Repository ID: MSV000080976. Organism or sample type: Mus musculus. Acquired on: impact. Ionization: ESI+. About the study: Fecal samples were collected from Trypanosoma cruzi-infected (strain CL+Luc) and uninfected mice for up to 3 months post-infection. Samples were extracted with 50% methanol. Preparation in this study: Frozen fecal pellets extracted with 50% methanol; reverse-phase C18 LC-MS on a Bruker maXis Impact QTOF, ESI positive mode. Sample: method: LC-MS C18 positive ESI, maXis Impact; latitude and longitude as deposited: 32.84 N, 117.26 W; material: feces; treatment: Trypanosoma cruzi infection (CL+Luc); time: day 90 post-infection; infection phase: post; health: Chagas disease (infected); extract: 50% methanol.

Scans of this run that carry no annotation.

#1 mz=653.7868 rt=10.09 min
data = [(621.4189, 467), (563.3785, 637), (507.3134, 352), (505.3358, 743), (463.2898, 341), (449.2724, 491), (447.2932, 748), (391.2325, 394), (389.2539, 684), (333.1921, 339), (233.1775, 453), (175.1367, 734), (157.1259, 644), (117.0951, 999), (115.0799, 626), (108.0907, 622), (99.0847, 476), (87.0500, 514)]

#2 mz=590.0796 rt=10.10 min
data = [(588.5477, 397), (587.5478, 888), (563.3796, 570), (505.3354, 541), (491.3172, 337), (447.2956, 999), (433.2781, 339), (429.2879, 333), (389.2537, 746), (371.2421, 319), (175.1375, 801), (157.1271, 725), (137.1108, 445), (117.0954, 955), (115.0807, 545), (108.0903, 962), (99.0850, 460), (87.0487, 436)]

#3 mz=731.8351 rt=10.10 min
data = [(731.8253, 999), (683.1254, 7), (682.7910, 10), (677.4478, 7), (651.4306, 7), (482.3136, 7), (475.3102, 6), (453.2951, 6), (446.2859, 7), (417.2677, 6), (403.2550, 7), (233.1790, 9), (175.1382, 12), (157.1261, 9), (133.0904, 11), (117.0955, 13), (99.0843, 7), (87.0494, 8)]

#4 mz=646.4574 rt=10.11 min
data = [(505.3362, 542), (504.3296, 542), (475.3082, 844), (463.2878, 498), (447.2933, 915), (446.2885, 846), (438.2902, 488), (424.2758, 495), (417.2660, 757), (409.2691, 573), (405.2484, 738), (389.2521, 759), (388.2456, 750), (380.2494, 516), (175.1373, 755), (133.0894, 499), (117.0957, 999), (115.0796, 519)]

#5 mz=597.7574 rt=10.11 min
data = [(505.3370, 498), (491.3209, 491), (489.3210, 455), (467.3167, 570), (460.8061, 422), (460.3023, 619), (447.2961, 999), (438.2929, 531), (433.2787, 833), (431.2837, 857), (409.2679, 652), (402.2614, 780), (389.2514, 897), (380.2486, 462), (375.2376, 663), (373.2403, 480), (351.2269, 487), (117.0947, 862)]

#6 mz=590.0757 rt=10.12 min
data = [(590.0682, 999), (588.5566, 10), (587.5468, 13), (563.3809, 14), (505.3343, 15), (448.2986, 6), (447.2969, 16), (389.2548, 17), (371.2433, 6), (331.2121, 6), (313.2032, 8), (233.1782, 7), (175.1361, 12), (157.1267, 7), (117.0948, 13), (115.0801, 9), (108.0912, 15), (87.0502, 10)]

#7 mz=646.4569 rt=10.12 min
data = [(563.3759, 404), (505.3363, 603), (504.3312, 595), (475.3064, 686), (467.3128, 539), (447.2936, 999), (446.7910, 512), (446.2873, 768), (438.2904, 539), (417.2660, 800), (409.2697, 594), (405.2474, 599), (389.2541, 733), (388.2464, 628), (380.2501, 600), (175.1375, 616), (157.1258, 395), (117.0954, 659)]

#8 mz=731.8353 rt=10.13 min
data = [(731.8260, 999), (716.8170, 6), (682.7968, 6), (653.4381, 7), (651.4291, 6), (563.3679, 7), (505.3304, 7), (447.2918, 9), (433.2805, 7), (389.2478, 6), (233.1798, 6), (177.1160, 6), (175.1369, 12), (157.1266, 10), (133.0909, 11), (117.0959, 14), (99.0851, 10), (87.0493, 7)]

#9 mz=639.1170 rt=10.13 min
data = [(635.6722, 380), (621.4208, 481), (563.3773, 590), (505.3373, 616), (447.2942, 778), (419.2620, 326), (405.2466, 365), (389.2530, 461), (347.2072, 419), (233.1776, 433), (175.1371, 770), (157.1262, 530), (137.1116, 437), (117.0951, 999), (115.0797, 499), (108.0908, 712), (99.0853, 435), (87.0493, 520)]

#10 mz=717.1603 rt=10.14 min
data = [(717.1507, 999), (709.4745, 7), (679.4609, 7), (668.4446, 7), (668.1141, 7), (475.3100, 8), (468.3027, 7), (453.2920, 8), (449.2726, 7), (446.2890, 7), (389.2548, 8), (233.1781, 8), (175.1382, 15), (133.0899, 11), (117.0944, 17), (115.0802, 12), (99.0860, 11), (87.0485, 8)]

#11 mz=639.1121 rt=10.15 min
data = [(621.4183, 518), (563.3775, 582), (505.3365, 825), (463.2892, 463), (447.2949, 853), (405.2497, 445), (389.2527, 688), (347.2073, 412), (313.2018, 397), (233.1781, 362), (175.1363, 768), (157.1263, 544), (137.1121, 383), (117.0958, 999), (115.0793, 474), (108.0905, 713), (99.0850, 380), (87.0490, 496)]

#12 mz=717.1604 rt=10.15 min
data = [(717.1510, 999), (709.4704, 6), (637.4136, 6), (593.3867, 7), (453.2961, 6), (447.2956, 6), (419.2628, 6), (391.2339, 6), (233.1791, 7), (175.1366, 13), (157.1258, 13), (133.0897, 10), (117.0957, 17), (115.0797, 8), (108.0913, 6), (99.0855, 9), (89.0642, 7), (87.0492, 10)]

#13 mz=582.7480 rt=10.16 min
data = [(563.3787, 403), (525.3544, 330), (505.3364, 669), (496.3304, 372), (467.8136, 344), (467.3120, 691), (447.2957, 999), (438.2903, 797), (409.7708, 361), (409.2711, 724), (389.2523, 853), (380.2488, 668), (371.2437, 417), (351.2285, 458), (331.2123, 334), (313.2024, 368), (175.1374, 443), (117.0957, 413)]

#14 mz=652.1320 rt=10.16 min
data = [(649.4371, 367), (649.1003, 726), (648.7670, 999), (648.4347, 390), (637.4151, 380), (621.4165, 693), (563.3759, 670), (505.3377, 654), (475.3099, 379), (463.2871, 375), (447.2940, 963), (446.2882, 376), (417.2693, 332), (409.2709, 340), (405.2510, 511), (389.2524, 534), (175.1364, 488), (117.0950, 385)]

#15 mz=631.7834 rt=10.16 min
data = [(511.3369, 503), (505.3375, 582), (496.3347, 473), (482.3159, 740), (477.3056, 474), (453.2974, 750), (447.2964, 791), (438.2895, 500), (424.7770, 472), (424.2769, 838), (419.2647, 893), (409.2685, 684), (395.2538, 798), (389.2529, 798), (380.2475, 588), (361.2243, 643), (175.1374, 583), (117.0951, 999)]

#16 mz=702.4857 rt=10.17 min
data = [(695.4557, 271), (653.4393, 269), (651.4265, 321), (475.3069, 350), (463.2887, 286), (433.2779, 283), (419.2661, 304), (389.2522, 374), (347.2034, 257), (233.1787, 368), (175.1364, 696), (157.1261, 447), (133.0893, 394), (117.0950, 999), (115.0794, 446), (108.0905, 260), (99.0847, 527), (87.0487, 460)]

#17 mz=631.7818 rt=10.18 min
data = [(505.3351, 477), (482.3159, 710), (477.3041, 599), (467.3108, 509), (453.2961, 999), (447.2949, 973), (438.2884, 680), (424.2755, 842), (419.2645, 726), (409.2713, 571), (395.2532, 795), (389.2526, 856), (380.2481, 585), (366.2324, 650), (361.2233, 623), (313.2020, 472), (175.1373, 563), (117.0954, 917)]

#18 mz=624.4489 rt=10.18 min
data = [(622.0298, 999), (621.4181, 166), (563.3759, 117), (505.3378, 131), (447.2935, 282), (419.2642, 123), (389.2527, 229), (361.2205, 145), (233.1774, 199), (175.1360, 230), (166.1320, 127), (157.1250, 186), (137.1109, 211), (117.0953, 356), (115.0792, 239), (108.0903, 382), (99.0851, 134), (87.0490, 246)]

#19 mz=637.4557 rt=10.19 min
data = [(635.6708, 372), (635.4154, 700), (635.1670, 999), (634.9140, 759), (634.4248, 392), (634.0956, 303), (621.4191, 381), (593.3868, 315), (563.3763, 376), (535.3427, 283), (505.3355, 534), (447.2954, 665), (419.2638, 410), (389.2519, 634), (175.1366, 333), (117.0949, 518), (115.0791, 302), (108.0906, 357)]

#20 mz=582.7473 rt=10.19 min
data = [(563.3792, 317), (525.3532, 267), (505.3361, 335), (496.3298, 390), (467.8151, 332), (467.3103, 593), (447.2942, 999), (438.7912, 324), (438.2916, 745), (409.7684, 355), (409.2683, 719), (389.2550, 948), (380.2475, 559), (371.2423, 304), (351.2278, 449), (313.2018, 359), (175.1358, 323), (117.0954, 632)]

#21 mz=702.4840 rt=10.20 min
data = [(702.4749, 999), (667.4276, 5), (621.4230, 7), (563.3784, 7), (505.3382, 7), (491.3212, 5), (461.2979, 6), (447.2933, 9), (389.2535, 6), (177.1167, 6), (175.1369, 11), (157.1272, 8), (133.0903, 8), (117.0958, 20), (115.0792, 7), (108.0903, 9), (99.0852, 9), (87.0493, 8)]

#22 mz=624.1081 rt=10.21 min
data = [(622.0295, 999), (621.4189, 183), (563.3788, 188), (505.3360, 213), (447.2970, 247), (419.2638, 95), (389.2529, 163), (375.2358, 92), (233.1787, 160), (175.1375, 242), (166.1317, 119), (157.1254, 169), (137.1108, 150), (117.0957, 301), (115.0799, 201), (108.0900, 315), (99.0846, 160), (87.0490, 179)]

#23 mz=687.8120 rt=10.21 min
data = [(684.7226, 416), (679.4532, 457), (668.4486, 407), (651.4267, 400), (593.3889, 436), (447.2940, 626), (424.2747, 405), (419.2655, 540), (389.2501, 429), (233.1799, 720), (175.1367, 911), (157.1259, 755), (133.0898, 465), (117.0958, 999), (115.0804, 589), (108.0901, 772), (99.0846, 645), (87.0495, 593)]

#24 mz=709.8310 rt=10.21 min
data = [(707.4652, 600), (688.1369, 680), (687.8008, 951), (687.4637, 999), (653.7782, 793), (653.4369, 874), (541.3494, 597), (512.3270, 773), (483.3082, 759), (454.2834, 847), (447.2957, 759), (425.2641, 842), (409.2693, 700), (389.2538, 905), (363.2031, 678), (175.1367, 676), (133.0898, 724), (117.0962, 740)]

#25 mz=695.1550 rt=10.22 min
data = [(693.4572, 406), (639.4338, 861), (639.0999, 999), (638.7660, 994), (519.3401, 453), (497.3227, 381), (490.3151, 408), (461.2954, 617), (447.2945, 595), (433.2779, 493), (432.2747, 768), (403.2510, 474), (389.2541, 491), (377.2172, 375), (374.2309, 464), (175.1364, 513), (133.0910, 430), (117.0954, 745)]

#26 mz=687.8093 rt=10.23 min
data = [(687.8016, 999), (621.4235, 7), (563.3762, 9), (505.3371, 9), (453.2964, 7), (447.2963, 14), (424.2744, 7), (419.2620, 7), (389.2534, 10), (347.2057, 7), (233.1795, 10), (175.1369, 14), (157.1270, 11), (117.0957, 19), (115.0801, 7), (108.0909, 10), (99.0846, 10), (87.0486, 10)]

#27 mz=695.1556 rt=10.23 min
data = [(639.4402, 646), (639.1031, 999), (638.7681, 918), (519.3378, 752), (490.3155, 777), (461.2943, 917), (447.2951, 891), (438.2907, 538), (435.2602, 538), (432.2732, 754), (409.2701, 588), (403.2516, 830), (389.2545, 697), (377.2178, 525), (374.2340, 599), (175.1365, 720), (133.0907, 550), (117.0956, 906)]

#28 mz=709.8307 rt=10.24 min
data = [(688.4728, 339), (688.1382, 648), (687.8033, 983), (687.4665, 999), (653.7776, 301), (653.4463, 280), (621.4221, 276), (512.3273, 320), (505.3367, 303), (483.3093, 397), (454.2868, 495), (447.2966, 379), (425.2647, 383), (409.2706, 322), (389.2532, 307), (363.2028, 281), (175.1367, 286), (117.0953, 483)]

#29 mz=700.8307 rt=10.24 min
data = [(698.4763, 187), (698.1375, 358), (697.8014, 864), (697.4672, 999), (697.1325, 641), (679.4666, 160), (621.4203, 259), (563.3801, 223), (505.3372, 251), (490.8236, 143), (461.2949, 162), (447.2960, 252), (409.2684, 161), (389.2538, 193), (175.1371, 240), (157.1270, 192), (117.0959, 329), (115.0802, 182)]

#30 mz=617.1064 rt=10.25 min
data = [(505.3323, 528), (491.3232, 579), (489.3250, 561), (460.3026, 914), (447.2968, 972), (438.2916, 756), (433.2802, 779), (431.7855, 512), (431.2837, 999), (409.2711, 819), (402.7659, 499), (402.2631, 784), (389.2548, 955), (380.2498, 712), (375.2393, 671), (373.2407, 583), (175.1382, 565), (117.0954, 990)]

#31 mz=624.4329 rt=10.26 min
data = [(624.4261, 999), (622.0303, 32), (621.4191, 12), (607.4033, 7), (563.3775, 8), (505.3371, 7), (491.3212, 6), (447.2953, 11), (433.2802, 7), (431.2829, 5), (409.2726, 6), (389.2532, 10), (375.2372, 6), (175.1368, 5), (117.0954, 10), (115.0798, 5)]

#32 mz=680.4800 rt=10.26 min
data = [(624.4240, 576), (505.3338, 737), (497.3248, 820), (468.3022, 999), (467.3109, 732), (447.2961, 884), (446.2892, 635), (439.2819, 950), (438.2888, 762), (417.2687, 804), (410.2592, 954), (409.2683, 683), (389.2536, 595), (233.1777, 572), (175.1364, 985), (133.0913, 600), (117.0960, 907), (99.0848, 603)]

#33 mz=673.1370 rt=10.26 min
data = [(671.4416, 999), (621.4230, 317), (563.3793, 336), (505.3335, 366), (449.2709, 285), (447.2932, 545), (419.2657, 278), (405.2467, 308), (391.2317, 492), (389.2531, 595), (233.1780, 573), (175.1368, 945), (157.1274, 526), (117.0957, 894), (115.0797, 435), (108.0908, 759), (99.0851, 303), (87.0482, 406)]

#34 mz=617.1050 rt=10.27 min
data = [(505.3403, 481), (491.3213, 634), (489.3232, 566), (467.3139, 511), (460.8048, 480), (460.3035, 841), (447.2955, 987), (438.2909, 766), (433.2799, 923), (431.2840, 906), (409.2703, 883), (402.2626, 999), (389.2540, 794), (380.2503, 661), (375.2379, 675), (373.2429, 743), (175.1370, 461), (117.0952, 852)]

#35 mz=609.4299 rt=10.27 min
data = [(563.3812, 478), (505.3380, 435), (491.3190, 256), (447.2952, 827), (433.2824, 252), (389.2542, 595), (371.2424, 383), (331.2108, 267), (233.1790, 393), (175.1369, 506), (166.1322, 321), (157.1255, 514), (137.1118, 294), (117.0954, 999), (115.0791, 409), (108.0901, 686), (99.0852, 437), (87.0485, 338)]

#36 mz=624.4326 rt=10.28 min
data = [(624.4261, 999), (622.0308, 29), (621.4205, 13), (607.4068, 6), (563.3806, 7), (540.0095, 5), (505.3369, 7), (460.3051, 5), (447.2963, 9), (433.2784, 8), (389.2533, 8), (375.2356, 6), (117.0948, 6)]

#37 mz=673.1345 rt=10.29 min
data = [(671.4426, 916), (621.4176, 514), (563.3787, 525), (505.3351, 834), (449.2758, 426), (447.2945, 875), (446.2874, 513), (405.2464, 427), (391.2314, 459), (389.2541, 719), (233.1784, 539), (175.1375, 796), (157.1267, 735), (117.0955, 999), (115.0792, 631), (108.0909, 571), (99.0849, 444), (87.0491, 587)]

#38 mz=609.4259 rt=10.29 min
data = [(607.4063, 328), (563.3787, 643), (505.3354, 635), (447.2952, 999), (433.2798, 274), (409.2703, 281), (389.2540, 694), (371.2424, 263), (331.2110, 313), (313.2018, 252), (233.1779, 303), (175.1377, 692), (157.1263, 452), (137.1116, 429), (117.0955, 793), (115.0790, 263), (108.0902, 443), (87.0488, 332)]

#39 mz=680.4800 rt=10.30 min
data = [(505.3341, 564), (497.8246, 436), (497.3218, 790), (496.3318, 509), (468.3009, 929), (467.3082, 586), (449.2749, 482), (447.2955, 933), (439.2812, 999), (438.2879, 705), (410.2595, 806), (409.2698, 546), (391.2331, 528), (389.2530, 734), (381.2402, 608), (380.2466, 465), (175.1364, 607), (117.0956, 795)]

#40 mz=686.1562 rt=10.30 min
data = [(683.4596, 420), (683.1251, 742), (682.7905, 999), (682.4534, 558), (681.4407, 206), (679.4572, 237), (621.4206, 202), (563.3817, 281), (505.3351, 376), (468.3030, 207), (447.2966, 316), (439.2820, 198), (391.2323, 174), (389.2539, 332), (381.2390, 186), (175.1368, 311), (157.1255, 171), (117.0962, 248)]

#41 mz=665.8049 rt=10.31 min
data = [(533.3502, 485), (505.3359, 604), (504.3293, 514), (475.3091, 653), (453.2957, 474), (447.2956, 978), (446.2874, 844), (438.2889, 692), (431.2817, 470), (417.2650, 699), (409.2696, 735), (405.2475, 544), (389.2528, 726), (388.2455, 630), (380.2470, 595), (347.2065, 466), (175.1371, 493), (117.0955, 999)]

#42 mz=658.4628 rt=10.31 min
data = [(621.4179, 505), (563.3763, 386), (505.3372, 626), (463.2916, 382), (447.2952, 844), (405.2492, 420), (389.2535, 596), (361.2200, 308), (313.2031, 384), (233.1789, 397), (186.1271, 317), (175.1361, 905), (157.1269, 485), (137.1101, 332), (117.0957, 999), (115.0795, 529), (108.0903, 743), (87.0490, 412)]

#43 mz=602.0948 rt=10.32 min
data = [(505.3375, 478), (496.8332, 302), (496.3321, 475), (467.3098, 579), (447.2950, 999), (438.7888, 357), (438.2901, 858), (409.7722, 359), (409.2696, 758), (389.2536, 817), (380.7502, 366), (380.2491, 664), (371.2419, 354), (351.2274, 374), (331.2122, 306), (313.2007, 326), (175.1363, 377), (117.0955, 574)]

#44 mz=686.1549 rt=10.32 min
data = [(683.4609, 391), (683.1252, 794), (682.7899, 999), (682.4535, 763), (681.4435, 207), (679.4619, 241), (621.4197, 322), (563.3745, 238), (505.3326, 278), (497.3232, 206), (468.3011, 232), (447.2937, 315), (438.2881, 179), (409.2685, 191), (389.2539, 313), (233.1773, 187), (175.1373, 219), (117.0950, 298)]

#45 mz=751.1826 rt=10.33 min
data = [(751.1725, 999), (736.4891, 9), (736.1638, 10), (673.1238, 9), (621.4202, 6), (563.3658, 6), (519.3304, 7), (505.3318, 5), (460.3031, 6), (447.2863, 10), (424.2738, 5), (418.2531, 6), (233.1773, 10), (175.1373, 11), (157.1256, 6), (133.0899, 10), (117.0958, 13), (87.0492, 6)]

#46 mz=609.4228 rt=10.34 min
data = [(609.4152, 999), (563.3793, 11), (505.3367, 14), (447.2945, 16), (438.2920, 6), (409.2693, 6), (389.2536, 10), (313.2013, 6), (117.0950, 9)]

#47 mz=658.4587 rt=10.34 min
data = [(651.4286, 402), (621.4188, 618), (593.3920, 401), (563.3812, 634), (505.3367, 792), (453.2995, 420), (447.2955, 837), (419.2621, 420), (405.2491, 439), (389.2534, 760), (233.1781, 467), (175.1366, 752), (157.1255, 533), (117.0954, 999), (115.0793, 482), (108.0908, 628), (99.0849, 474), (87.0485, 435)]

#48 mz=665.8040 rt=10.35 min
data = [(505.3340, 509), (504.3287, 497), (475.3096, 681), (467.3116, 434), (463.2900, 428), (447.2945, 999), (446.2887, 861), (438.2896, 593), (417.7682, 432), (417.2662, 786), (409.2707, 729), (405.2473, 470), (389.2535, 740), (388.2460, 625), (380.2473, 457), (351.2274, 392), (175.1369, 452), (117.0952, 740)]

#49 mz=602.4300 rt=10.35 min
data = [(563.3771, 329), (505.3360, 602), (496.3327, 445), (467.8131, 432), (467.3115, 695), (447.2952, 995), (438.7937, 435), (438.2900, 736), (409.7708, 446), (409.2693, 855), (389.2527, 999), (380.2484, 755), (371.2439, 340), (351.2285, 331), (331.2135, 338), (313.2017, 349), (175.1367, 412), (117.0957, 495)]

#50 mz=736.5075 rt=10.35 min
data = [(736.4974, 999), (721.4916, 6), (563.3727, 5), (526.3423, 6), (497.3212, 6), (447.2955, 7), (439.2860, 6), (424.2735, 5), (419.2621, 6), (417.2643, 6), (410.2620, 5), (389.2524, 8), (175.1378, 11), (157.1268, 10), (133.0887, 6), (117.0943, 12), (108.0891, 6), (99.0851, 7)]

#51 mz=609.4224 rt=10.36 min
data = [(609.4151, 999), (563.3786, 9), (505.3357, 8), (496.3338, 5), (447.2961, 11), (389.2529, 12), (175.1371, 5), (117.0953, 6)]

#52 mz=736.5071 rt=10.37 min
data = [(736.4971, 999), (721.8239, 6), (658.4465, 6), (621.4213, 7), (505.3335, 5), (483.3033, 6), (447.2929, 6), (417.2690, 6), (409.2682, 6), (233.1795, 6), (175.1358, 6), (157.1268, 5), (117.0946, 13), (115.0801, 7), (99.0848, 7)]

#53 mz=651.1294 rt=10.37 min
data = [(649.4243, 999), (511.3372, 587), (496.3314, 529), (482.3154, 997), (467.3116, 565), (453.2958, 971), (447.2945, 951), (438.2897, 763), (424.2751, 927), (419.2619, 679), (409.2692, 770), (395.2541, 830), (389.2527, 747), (380.2477, 722), (366.2336, 656), (361.2224, 659), (175.1364, 644), (117.0956, 848)]

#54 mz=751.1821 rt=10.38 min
data = [(751.1728, 999), (737.5088, 9), (736.4955, 9), (736.1644, 16), (721.8190, 9), (679.4573, 10), (621.4155, 11), (563.3709, 15), (534.3362, 8), (505.3285, 13), (467.3103, 9), (447.2884, 17), (409.2685, 7), (389.2484, 10), (175.1365, 9), (117.0950, 11), (115.0794, 7), (99.0847, 9)]

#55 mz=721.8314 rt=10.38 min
data = [(721.8216, 999), (719.2255, 10), (709.4760, 6), (679.4583, 6), (672.7899, 8), (651.4292, 6), (621.4178, 6), (453.2964, 7), (447.2957, 8), (395.2504, 6), (388.2470, 7), (233.1780, 9), (175.1366, 12), (133.0906, 6), (117.0956, 12), (115.0803, 10), (108.0908, 7), (87.0497, 6)]

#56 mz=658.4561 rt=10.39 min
data = [(658.4468, 999), (651.4279, 6), (621.4183, 8), (563.3779, 6), (505.3352, 8), (467.3095, 5), (447.2931, 8), (424.2734, 6), (419.2622, 6), (389.2525, 7), (117.0945, 8)]

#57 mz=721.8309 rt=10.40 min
data = [(721.8207, 999), (719.4767, 6), (679.4610, 6), (621.4176, 6), (563.3761, 6), (505.3353, 6), (497.3243, 5), (446.2886, 6), (419.2615, 5), (389.2530, 6), (175.1373, 7), (157.1263, 8), (133.0909, 6), (117.0951, 11), (108.0904, 5), (99.0847, 6), (87.0484, 5)]

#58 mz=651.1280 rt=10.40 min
data = [(649.4263, 749), (511.3357, 594), (505.3341, 498), (482.3168, 725), (467.3110, 688), (453.7979, 501), (453.2968, 941), (447.2964, 748), (438.7927, 499), (438.2901, 775), (424.2736, 999), (419.2646, 738), (409.2676, 754), (395.2535, 703), (389.2539, 716), (366.2319, 564), (361.2207, 547), (117.0951, 696)]

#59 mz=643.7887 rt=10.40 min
data = [(621.4191, 487), (563.3766, 492), (549.3622, 293), (505.3349, 615), (491.3189, 288), (447.2937, 686), (433.2777, 356), (419.2627, 323), (389.2526, 568), (233.1762, 486), (175.1370, 814), (157.1266, 589), (137.1103, 409), (117.0950, 999), (115.0793, 370), (108.0901, 669), (99.0864, 298), (87.0485, 373)]

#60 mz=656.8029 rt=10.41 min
data = [(653.7749, 626), (653.4323, 637), (651.4315, 518), (621.4205, 563), (593.3865, 506), (563.3769, 577), (505.3341, 667), (477.3039, 497), (453.2949, 616), (447.2935, 999), (438.2889, 486), (424.2746, 635), (419.2606, 601), (395.2552, 464), (389.2552, 732), (361.2213, 475), (175.1362, 511), (117.0949, 668)]
